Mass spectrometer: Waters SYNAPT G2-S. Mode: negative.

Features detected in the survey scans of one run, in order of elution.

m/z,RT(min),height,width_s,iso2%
276.0850,1.38,5.7e2,16,-
102.0557,1.38,5.7e2,22,-
248.0533,1.38,5.5e2,16,-
461.1247,1.38,4.8e2,9,-
196.0219,1.38,4.7e2,17,-
556.1209,1.38,4.5e2,20,-
148.0482,1.38,4.5e2,19,-
355.1234,1.38,3.8e2,30,-
159.0770,1.38,3.1e2,18,-
394.0904,1.38,2.1e2,15,-
185.9939,1.42,5.4e2,13,-
331.0892,1.42,5.2e2,15,-
351.0970,1.42,5.2e2,24,-
213.0877,1.42,4.9e2,18,-
238.0246,1.42,3.8e2,17,-
284.0377,1.42,2.8e2,22,-
576.1053,1.45,7.4e2,13,-
460.0391,1.45,7.4e2,18,-
194.0125,1.45,6.5e2,22,-
359.0717,1.45,5.2e2,13,-
364.0793,1.45,4.1e2,13,-
210.0377,1.45,2.9e2,8,-
395.0837,1.45,2.8e2,15,-
482.0240,1.45,2.7e2,13,-
488.0327,1.45,2.7e2,20,-
227.0668,1.45,2.0e2,16,-
140.0351,1.48,7.3e2,13,-
396.1373,1.48,6.9e2,13,-
742.0637,1.48,6.8e2,35,-
466.0488,1.48,6.7e2,22,-
226.1194,1.48,6.6e2,18,-
494.1187,1.48,6.3e2,11,-
331.0706,1.48,6.1e2,15,-
231.0981,1.48,5.9e2,13,-
430.1210,1.48,5.5e2,15,-
144.0667,1.48,4.9e2,13,-
72.0092,1.48,3.3e2,19,-
260.0451,1.48,3.2e2,32,-
122.0247,1.48,3.2e2,19,-
641.9991,1.48,2.5e2,23,-
